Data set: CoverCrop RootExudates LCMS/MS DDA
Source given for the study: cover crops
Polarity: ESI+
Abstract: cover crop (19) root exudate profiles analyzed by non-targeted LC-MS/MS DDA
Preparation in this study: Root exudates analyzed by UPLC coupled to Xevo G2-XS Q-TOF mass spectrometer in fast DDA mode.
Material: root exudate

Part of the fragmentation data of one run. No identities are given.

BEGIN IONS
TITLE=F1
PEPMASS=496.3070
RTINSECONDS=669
373.0412 88
455.3082 100
END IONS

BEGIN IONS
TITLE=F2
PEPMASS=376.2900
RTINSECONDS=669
73.0451 14
73.0491 12
117.0555 22
118.0823 31
145.1048 14
192.0684 19
195.0714 17
225.1628 13
241.1357 13
249.0806 20
252.0293 14
252.8730 18
267.9933 19
268.9967 51
269.0108 15
269.9958 92
270.0055 100
294.3056 18
295.1494 15
321.2175 14
335.2176 32
335.2341 50
335.2494 15
336.2845 14
358.0663 26
359.0618 42
369.2813 14
376.2863 25
END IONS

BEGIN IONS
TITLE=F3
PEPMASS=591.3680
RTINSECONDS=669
125.1005 34
163.0789 56
192.0696 39
210.1460 34
285.0907 33
308.1971 39
308.2196 34
317.0590 47
323.3866 38
352.1998 44
386.6609 100
394.2626 41
401.9117 52
409.2325 38
409.8842 47
415.3413 33
431.2899 47
463.1194 38
467.5258 72
470.7289 44
473.2619 44
482.9513 38
487.2454 34
510.3394 39
533.3155 38
544.6199 36
550.2828 39
568.3367 38
END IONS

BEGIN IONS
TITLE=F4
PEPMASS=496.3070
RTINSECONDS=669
496.3298 100
496.4796 1
END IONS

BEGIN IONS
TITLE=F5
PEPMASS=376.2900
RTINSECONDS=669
73.0488 20
95.0896 10
107.0869 9
151.1482 9
157.1053 9
159.0177 10
160.1109 9
165.0365 9
215.0955 9
232.1314 8
263.1793 12
268.0049 11
268.9912 10
269.0000 24
270.0016 24
270.0207 17
270.9989 21
276.0998 10
289.1453 10
290.1362 12
305.2078 9
319.2333 11
335.2098 10
335.2228 13
335.2419 100
336.2629 11
349.2135 12
359.3146 11
END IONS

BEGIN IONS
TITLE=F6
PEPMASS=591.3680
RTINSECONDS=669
122.0756 36
159.9213 51
204.1369 76
211.2050 26
233.1427 30
280.1119 81
297.1713 25
301.1236 39
329.2019 33
341.2794 32
355.1042 25
391.1923 39
392.3854 32
419.2277 26
426.3632 43
427.2284 27
427.3722 27
427.4150 100
427.4319 56
448.1809 58
465.2034 25
496.3248 31
504.3202 31
509.4369 50
551.2299 30
552.1753 36
573.1995 25
588.2194 28
END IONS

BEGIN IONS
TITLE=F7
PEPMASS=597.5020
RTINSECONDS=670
70.0641 30
115.0534 8
115.0903 100
121.0689 12
194.0879 12
196.0737 8
223.2139 12
291.2745 10
319.2684 11
319.2864 10
336.3866 11
337.2798 87
337.2926 54
338.2617 9
338.2892 32
355.2933 60
355.3090 36
356.3049 20
357.2279 8
357.3145 26
369.3143 10
373.3087 11
383.3256 12
397.2634 11
437.1933 15
472.2867 12
579.4957 10
579.5185 17
END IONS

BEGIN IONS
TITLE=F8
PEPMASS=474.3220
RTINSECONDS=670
59.0465 3
87.0443 3
93.0742 3
117.0940 3
123.1188 3
191.1088 3
240.9682 3
253.1402 4
259.1972 5
270.1937 4
280.9672 4
310.3500 100
311.3531 15
311.3659 4
316.1617 8
318.2579 7
324.2312 3
351.8519 5
355.0244 4
359.2823 3
387.3925 3
410.1718 3
433.2781 9
434.2416 3
434.2999 9
453.9409 3
456.4362 6
458.2600 3
END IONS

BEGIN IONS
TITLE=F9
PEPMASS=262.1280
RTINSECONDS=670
98.9600 6
106.0239 6
118.0656 7
129.0711 9
142.0848 7
150.0620 7
156.0795 36
160.0453 6
161.0476 7
171.8409 11
180.0749 8
191.0060 7
193.1014 7
194.1131 7
205.0874 6
219.0993 7
221.1925 6
232.1107 23
233.1162 18
233.1305 17
244.2159 6
246.1277 22
247.1045 6
247.1191 19
247.1356 100
247.1461 67
248.1386 17
260.0576 6
END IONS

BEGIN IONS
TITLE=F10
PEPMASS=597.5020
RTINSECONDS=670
70.0666 9
115.0895 60
116.0941 12
121.1044 7
157.0988 10
158.1122 10
187.0765 7
271.0901 7
275.1320 8
319.2659 12
319.2811 19
324.1695 7
337.2852 100
338.1580 11
338.2969 13
351.2121 7
355.2930 63
355.3166 23
356.3124 10
357.3101 17
403.2236 8
418.4355 9
441.2242 7
463.2606 8
579.5044 10
579.5213 13
580.5093 9
597.5013 30
END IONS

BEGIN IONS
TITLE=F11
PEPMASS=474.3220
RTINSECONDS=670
59.0515 10
95.0804 7
107.0836 7
118.1021 11
160.9832 7
189.0943 14
197.1835 7
253.9723 8
257.1539 7
267.2126 9
310.3434 100
311.3505 15
311.3596 16
339.3235 9
348.2950 10
358.2744 7
362.1818 15
374.3569 8
375.3713 8
393.1471 18
393.2246 10
401.3500 8
414.3287 10
421.3357 15
422.1683 8
433.2524 8
434.2773 7
447.2747 19
END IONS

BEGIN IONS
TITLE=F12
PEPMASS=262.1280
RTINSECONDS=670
107.0591 4
118.0779 5
127.0623 6
154.0672 4
156.0681 4
156.0766 7
156.0875 4
157.0769 4
157.0847 6
157.1128 4
160.0818 7
175.1082 5
207.1190 6
209.1356 5
214.0730 4
215.0849 4
220.1066 7
232.1141 19
233.1282 21
234.1222 12
244.1238 4
244.1743 4
246.1272 23
247.1035 4
247.1344 100
247.1437 47
248.1328 18
248.1488 8
END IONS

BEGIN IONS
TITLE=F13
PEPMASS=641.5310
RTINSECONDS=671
115.0868 45
347.3070 7
365.3165 100
366.3114 27
367.3152 2
383.3269 56
384.3297 9
401.3396 3
623.5351 4
END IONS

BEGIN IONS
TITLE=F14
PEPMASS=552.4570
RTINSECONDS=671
86.0986 2
121.0673 4
121.1081 3
137.1344 5
191.1905 4
237.1611 2
257.0604 3
280.9359 2
282.3156 46
283.3244 13
365.2804 2
387.3836 4
388.3571 100
388.3979 36
388.4207 4
389.3635 27
389.4058 3
414.2465 2
462.7859 7
489.3516 3
498.6812 7
503.5238 4
505.1787 3
511.3601 2
552.4500 10
END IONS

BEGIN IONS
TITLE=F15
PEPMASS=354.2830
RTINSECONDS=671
73.0521 29
91.0573 23
95.0869 32
96.0929 22
97.1025 56
119.0842 37
121.1043 23
135.1649 25
149.1406 46
150.0548 22
164.8731 40
198.2241 25
221.1415 43
223.0966 24
230.1596 30
254.8645 39
254.8766 100
255.1223 22
256.2755 25
267.1807 23
294.2275 50
296.1619 26
310.3347 27
313.2556 80
313.2712 61
337.1806 30
337.2032 69
354.2786 39
END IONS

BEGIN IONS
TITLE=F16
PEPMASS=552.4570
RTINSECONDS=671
117.1022 4
159.1491 2
183.0700 2
190.0154 2
206.1350 4
239.2474 5
280.2677 2
282.3053 14
282.3202 37
283.3193 14
301.1944 3
308.1134 2
345.3605 5
355.3099 2
376.1713 3
379.2818 2
385.1871 5
388.3605 100
388.3955 75
389.3600 24
389.3975 16
393.2274 2
447.2979 3
475.0214 2
506.3723 2
511.2997 5
534.4034 2
538.6801 3
END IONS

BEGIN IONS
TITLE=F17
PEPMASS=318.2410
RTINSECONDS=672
89.0665 75
109.1022 89
127.0585 75
135.0619 52
135.0833 53
135.1187 95
149.0845 58
162.0533 74
175.0486 74
176.0938 49
185.0338 47
190.1253 98
194.0957 46
205.0986 91
207.1419 56
208.1734 46
210.1888 51
217.1114 61
222.1371 74
227.1838 75
233.1366 58
247.1427 47
260.3234 100
271.3039 72
289.1805 75
289.1946 47
302.1834 67
302.2000 65
END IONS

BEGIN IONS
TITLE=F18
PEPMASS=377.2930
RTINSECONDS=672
69.0746 15
71.0850 8
83.0858 13
92.0598 7
95.0857 9
109.1024 12
131.0816 6
135.1187 8
147.1156 7
149.0946 8
149.1280 10
157.1001 100
157.1086 44
159.1149 49
159.1225 62
163.1475 11
169.1031 17
169.1225 8
184.1087 10
213.1696 11
253.2071 19
295.2148 7
305.2328 7
322.1842 8
337.2538 11
337.2750 11
350.1059 8
360.3185 7
END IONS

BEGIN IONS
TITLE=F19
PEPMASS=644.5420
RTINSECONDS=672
115.0866 81
116.0970 12
117.0719 7
159.0800 8
175.1549 8
307.1993 7
348.2981 9
348.3154 7
350.3090 8
365.3188 33
366.1448 9
366.2946 9
366.3209 88
366.3388 24
367.3199 100
368.2971 10
368.3236 74
383.3315 21
384.3341 16
385.3390 67
386.3253 17
386.3381 40
387.2995 11
439.1298 10
479.4762 8
480.4161 11
499.3629 9
628.3747 7
END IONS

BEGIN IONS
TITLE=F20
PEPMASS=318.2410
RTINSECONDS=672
100.0757 66
138.1008 56
147.1208 45
154.1264 39
175.0623 73
187.0172 100
189.0830 37
191.0773 32
194.1704 37
203.0862 60
208.1102 32
220.1190 33
228.0503 37
230.9333 39
231.1131 42
233.1143 32
234.1891 84
235.0868 33
246.1262 50
247.1401 41
248.2119 62
262.0853 49
263.1769 46
276.2370 40
278.1977 44
300.1886 36
302.2108 63
303.2024 40
END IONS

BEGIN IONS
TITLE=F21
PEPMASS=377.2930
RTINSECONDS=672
105.0730 11
107.0837 15
112.0457 21
142.0742 16
142.0840 10
147.1161 9
155.0847 10
157.1011 100
157.1108 23
159.1125 54
159.1218 98
160.1204 26
160.1331 12
165.0790 11
171.1191 21
173.1353 13
187.1548 13
195.1165 10
196.1101 12
197.1423 14
213.0913 9
215.1373 12
230.9958 11
238.1660 11
249.1503 11
261.1377 13
307.2263 9
337.2590 45
END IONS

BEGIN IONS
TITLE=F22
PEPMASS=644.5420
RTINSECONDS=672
70.0645 11
115.0889 100
116.0895 27
117.1009 15
121.1111 24
177.1265 16
187.1158 13
349.3055 13
365.3205 46
366.3112 27
366.3340 42
367.3120 14
367.3282 33
368.3248 81
379.3482 13
383.3273 19
384.3158 17
384.3297 15
385.3357 68
385.3589 25
386.3262 19
386.3398 19
491.8509 11
531.6440 10
554.9282 18
615.8152 34
626.5391 13
636.8861 10
END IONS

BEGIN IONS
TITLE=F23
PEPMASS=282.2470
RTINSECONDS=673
67.0524 26
71.0854 19
79.0572 26
81.0758 26
83.0557 26
83.0871 60
93.0764 26
95.0849 100
97.0714 22
97.1013 40
100.0763 21
107.0878 74
109.1050 55
111.0793 19
111.1254 30
121.1009 54
123.1198 29
134.0992 25
135.1158 19
158.0060 22
158.0966 22
167.1510 22
171.1070 55
198.1264 24
227.0579 20
240.2660 20
240.2800 29
247.2452 20
END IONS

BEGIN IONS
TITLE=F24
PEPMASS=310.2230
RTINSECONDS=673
116.1168 2
270.2794 100
292.2109 2
END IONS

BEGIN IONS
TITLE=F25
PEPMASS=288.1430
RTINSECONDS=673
80.0599 11
121.0679 11
128.0866 14
175.0604 12
200.1597 13
204.1000 22
206.0966 18
207.1977 13
210.1097 10
217.0988 15
230.1931 20
231.1145 17
233.1254 10
245.0858 23
245.1126 10
245.1260 49
246.1257 16
247.1471 10
258.1259 11
259.1252 27
259.1347 100
271.1490 22
272.1374 20
273.1209 22
273.1468 73
273.1560 28
274.1647 20
274.1767 22
END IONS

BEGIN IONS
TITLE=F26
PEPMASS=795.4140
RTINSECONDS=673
268.0864 1
290.9498 1
304.1840 1
369.2215 1
381.0905 1
397.3607 1
401.1547 1
433.2442 1
457.3663 1
492.3559 1
504.3301 3
531.2742 1
536.3226 1
537.2657 1
544.1143 2
586.3181 1
596.2410 1
632.4830 1
680.3560 1
682.0101 1
694.3189 1
748.5150 1
757.5098 1
764.3431 1
779.5938 1
786.5293 1
787.3658 1
795.4177 100
END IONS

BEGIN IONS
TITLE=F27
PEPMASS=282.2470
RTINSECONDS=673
67.0567 49
69.0686 35
69.0723 64
71.0890 29
79.0592 40
81.0716 100
83.0866 77
85.1096 74
93.0669 73
93.0723 35
95.0861 74
97.0651 43
97.0998 92
100.0797 44
107.0857 74
111.0832 65
114.0935 76
114.1334 24
121.0983 66
121.1071 50
135.1149 33
142.1209 29
149.1335 49
170.1040 41
172.1125 37
223.1528 37
254.1689 26
282.2449 44
END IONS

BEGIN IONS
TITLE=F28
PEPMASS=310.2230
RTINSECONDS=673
121.1077 2
171.1088 3
222.9476 2
266.2019 2
270.2805 100
293.1420 2
310.2193 6
END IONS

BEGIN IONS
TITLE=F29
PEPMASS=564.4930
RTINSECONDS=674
152.9773 2
158.0809 4
169.1623 4
217.1242 2
266.1851 6
279.1799 2
282.1887 4
305.0384 3
328.0600 2
356.2387 2
381.2830 4
385.1927 3
400.3579 4
400.3941 100
400.4154 24
401.4013 19
402.2333 3
402.4085 3
402.4202 4
441.7988 16
442.7857 2
442.8206 2
464.1893 3
477.2960 3
484.3812 3
505.3320 3
524.0458 4
547.4116 3
END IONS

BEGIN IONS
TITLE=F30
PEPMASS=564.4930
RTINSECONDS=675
160.1262 4
177.1667 5
186.0555 3
231.2072 3
245.0607 4
288.1818 3
289.1556 4
296.3237 3
305.0308 3
314.9942 3
330.9752 3
344.2322 5
400.3459 3
400.3602 3
400.3958 100
401.3953 16
401.4118 14
401.4361 3
402.4104 6
403.6934 10
405.8174 3
441.7961 10
441.8111 5
442.8150 11
443.2010 3
477.3489 4
503.3146 4
507.2754 3
END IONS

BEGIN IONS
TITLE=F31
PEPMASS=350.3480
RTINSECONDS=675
97.1056 2
268.3003 100
269.3062 11
END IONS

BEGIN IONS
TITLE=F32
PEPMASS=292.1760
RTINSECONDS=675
111.0861 13
119.0900 11
121.1037 9
149.0296 11
165.1135 10
193.0940 11
207.1099 12
221.1253 57
221.1367 16
222.1258 25
222.1366 16
235.1383 100
236.1410 24
248.1005 10
248.1379 13
248.1517 18
249.1565 13
250.1471 16
251.1839 12
262.1745 22
263.1526 13
263.1660 18
264.0862 11
264.1684 12
277.0962 28
277.1285 16
277.1772 13
292.1760 36
END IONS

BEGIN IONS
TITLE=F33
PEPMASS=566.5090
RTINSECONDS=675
121.0659 8
139.1526 4
142.9428 4
153.1474 3
220.1268 3
248.1395 4
277.0997 3
289.1886 3
296.3349 3
297.3380 6
320.3267 4
373.2075 3
383.1563 3
392.0218 8
401.3975 5
402.3750 28
402.4109 100
403.3737 11
403.4045 17
403.4220 13
418.9896 3
419.2466 3
441.7865 3
510.2722 5
522.4329 5
527.3517 5
543.7772 3
547.8354 3
END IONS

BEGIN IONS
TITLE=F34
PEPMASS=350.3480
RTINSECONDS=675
268.3023 100
269.3025 18
334.1924 2
END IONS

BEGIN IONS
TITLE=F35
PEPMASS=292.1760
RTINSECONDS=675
164.1147 10
176.1440 8
208.1175 9
208.1247 7
221.1231 38
223.1146 7
223.1364 14
233.1898 8
234.1278 11
235.1255 14
235.1391 100
236.1273 9
236.1389 22
236.1500 13
248.1502 21
249.1328 14
249.1491 42
249.1674 19
263.1292 7
263.1520 12
263.1694 24
264.0818 8
276.1712 9
277.0887 53
277.0989 33
277.1856 43
278.0772 8
292.1762 22
END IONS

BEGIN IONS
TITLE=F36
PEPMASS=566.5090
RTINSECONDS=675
77.0428 3
83.0867 4
114.0887 3
126.1250 5
135.1211 3
139.1494 6
174.0288 4
209.1346 4
296.3344 4
296.3425 7
333.1499 3
367.8012 3
370.6634 3
378.8889 4
386.1784 5
402.1925 3
402.3619 5
402.3742 6
402.4112 100
402.4376 8
403.3592 4
403.4138 19
442.8120 3
491.2433 3
498.2579 6
508.2222 4
525.2829 5
546.3414 3
END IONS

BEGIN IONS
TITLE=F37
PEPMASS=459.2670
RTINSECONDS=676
91.0522 25
95.0621 53
109.1077 27
199.1499 21
207.1323 63
231.1081 28
232.1681 22
244.9890 31
269.2238 22
276.1641 58
279.1778 25
282.1431 27
287.1820 31
295.3298 84
298.0825 25
321.2433 24
333.3441 28
357.0549 24
371.0610 34
374.3069 27
375.1743 25
418.2326 46
419.2385 22
419.2561 21
419.3571 23
423.2568 27
423.2707 26
459.2672 100
END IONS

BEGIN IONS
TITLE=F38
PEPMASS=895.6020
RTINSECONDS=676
89.0592 1
385.1801 1
392.2829 3
449.3211 1
457.2915 1
471.2933 3
474.4650 1
477.2327 1
545.3257 3
610.4608 1
618.2739 1
619.2298 1
680.0079 2
697.1302 1
706.8220 2
717.7838 1
753.4727 2
754.4130 1
774.9059 1
809.6174 1
835.4523 1
854.2498 2
855.2572 1
857.0760 2
860.4391 1
878.6581 1
895.5956 100
END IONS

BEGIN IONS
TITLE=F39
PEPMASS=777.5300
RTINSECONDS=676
68.9556 2
133.0851 1
157.1271 1
277.8774 1
343.8020 2
376.2157 2
401.3018 2
406.2198 3
458.3498 1
468.7570 1
493.2551 1
498.9735 1
508.1429 1
521.0151 1
522.3064 2
525.3741 1
560.9486 1
596.3008 2
613.3131 1
632.3912 1
637.4710 2
650.0530 1
679.0493 1
695.4399 2
710.1213 1
723.3549 1
738.7192 1
777.5356 100
END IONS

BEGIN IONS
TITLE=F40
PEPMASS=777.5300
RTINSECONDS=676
97.0695 2
116.1117 2
131.0934 2
149.0898 1
160.1438 1
316.1010 1
329.2379 1
387.2077 1
403.2061 1
416.2557 2
423.2229 1
437.7992 2
495.2213 1
509.4790 1
538.1198 1
559.3674 1
560.3634 2
563.0469 2
568.4902 2
574.4068 3
613.4081 1
665.3391 1
690.1680 3
720.0145 1
736.3373 1
741.3786 1
756.4736 3
777.5352 100
END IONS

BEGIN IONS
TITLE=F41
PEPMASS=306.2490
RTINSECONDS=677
81.0701 29
93.0689 31
98.9509 22
109.1086 49
125.1436 67
149.0910 32
149.1333 33
154.1233 33
161.0700 24
179.0883 24
181.0695 26
190.0362 34
194.0882 28
195.0975 24
196.1106 35
203.1700 25
204.1441 24
205.1045 23
208.9170 24
210.0898 33
210.1898 22
221.1043 24
236.2126 24
263.1667 43
276.1315 31
292.1888 27
304.2754 33
306.2464 100
END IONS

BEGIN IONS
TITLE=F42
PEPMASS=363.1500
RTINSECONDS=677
82.9415 25
119.0967 100
161.1356 72
206.1006 23
209.1371 23
213.1606 27
237.0420 26
245.1159 43
249.1104 33
256.1802 60
275.1191 24
276.2702 24
277.1152 55
282.3179 50
291.2082 29
295.1855 41
303.1115 30
305.1863 23
308.2104 23
315.2068 24
322.2251 28
323.2345 41
323.2615 23
336.1074 26
345.1436 46
346.1718 73
347.1671 26
347.1977 41
END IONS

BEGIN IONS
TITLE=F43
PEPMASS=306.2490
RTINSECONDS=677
95.0563 40
105.0694 69
109.1063 100
112.0834 62
121.1096 71
123.1229 64
138.0989 92
140.9858 36
148.1361 100
149.1323 46
152.1050 50
166.1297 58
168.0920 78
184.8860 46
190.0131 40
191.1772 55
208.1673 67
221.0443 38
222.1149 47
234.1309 47
262.2205 38
264.2050 77
265.2018 38
266.1966 78
277.1864 74
291.2001 49
300.9590 50
304.2607 41
END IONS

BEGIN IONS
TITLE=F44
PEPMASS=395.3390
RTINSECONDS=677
69.0739 23
95.0847 60
97.0997 37
121.1030 39
135.1224 27
164.1514 26
167.1432 22
176.1622 20
220.1254 16
220.1743 26
232.1792 16
240.1057 23
252.1924 20
277.2066 24
301.2964 25
314.1679 23
319.2840 31
319.2963 45
319.3102 20
335.3490 48
336.3081 19
336.3309 100
345.2791 18
353.3550 80
354.2744 20
355.1785 21
355.2087 34
355.2291 38
END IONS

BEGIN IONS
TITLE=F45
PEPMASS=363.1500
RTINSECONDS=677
105.0702 100
105.0753 28
111.1197 27
131.0840 27
134.0969 33
147.1182 26
157.0992 60
164.0422 45
176.1516 72
177.0890 31
188.1544 32
220.1737 40
226.1621 36
227.0951 36
235.1824 47
247.0699 26
260.1602 42
261.0921 28
275.0268 27
289.1915 37
292.1795 25
302.2514 28
317.3005 25
321.1317 30
322.1411 30
322.3293 34
323.1506 27
348.0634 28
END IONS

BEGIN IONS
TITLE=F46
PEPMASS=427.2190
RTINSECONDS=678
127.1104 6
167.1041 2
171.0105 10
189.0183 21
209.1385 2
301.1424 100
302.1451 12
302.1621 5
315.1213 3
386.1654 5
386.1848 3
387.1651 3
387.2334 4
END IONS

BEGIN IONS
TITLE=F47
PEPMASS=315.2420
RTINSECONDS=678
81.0674 52
83.0925 36
85.1030 48
95.0902 68
101.0380 46
109.1025 51
111.1247 71
125.1339 40
126.0942 41
160.0855 94
172.1139 48
186.1396 56
190.1065 35
197.1292 48
202.1633 50
205.1753 43
213.0974 35
215.8725 52
230.1694 37
232.1249 61
245.1367 58
249.9362 36
259.1714 66
260.2382 35
270.2275 35
270.2390 100
273.1580 47
301.1497 37
END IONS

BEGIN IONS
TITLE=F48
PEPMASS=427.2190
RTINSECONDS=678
127.1083 3
127.1155 5
167.1035 3
171.0080 10
189.0172 32
301.1420 100
302.1429 12
302.1595 5
315.1140 3
386.1821 3
387.1766 2
END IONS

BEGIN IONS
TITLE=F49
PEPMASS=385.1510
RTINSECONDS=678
97.0678 30
109.0623 100
133.1036 38
138.0879 19
153.0597 27
185.1374 19
186.1500 59
187.1533 19
191.1772 19
192.0368 19
199.1586 26
203.1845 36
208.1050 19
225.1697 34
236.1187 22
241.1974 22
253.2002 19
263.1353 25
285.1871 25
288.1392 22
344.0808 20
344.0995 26
345.2239 49
345.2819 71
367.3036 22
368.2415 19
368.2610 26
368.3137 21
END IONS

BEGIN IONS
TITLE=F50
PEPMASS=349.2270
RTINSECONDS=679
109.1013 23
119.0895 20
128.0634 23
133.1003 36
137.1326 20
148.0427 51
149.1282 20
149.1371 22
150.0600 32
163.1485 37
173.1277 21
186.0914 25
208.1141 66
240.1731 20
243.1298 51
259.2355 21
261.1671 20
267.1827 20
268.2914 29
268.3036 54
271.2498 24
284.2583 31
299.2736 20
299.2871 25
303.2068 22
308.2931 100
332.1997 63
334.2103 24
END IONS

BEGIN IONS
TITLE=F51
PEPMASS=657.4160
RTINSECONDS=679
89.0626 53
126.0190 77
133.0804 39
159.0711 47
239.0448 60
281.2585 39
305.2249 49
374.1873 42
385.1763 39
398.2188 42
435.4297 42
456.2707 42
459.2873 84
465.3002 44
470.2790 42
475.3056 58
491.3966 44
493.4218 100
494.4962 49
506.1898 61
513.7689 56
560.2828 46
563.4038 44
572.3077 39
586.8607 53
599.3502 47
606.8201 40
644.1246 40
END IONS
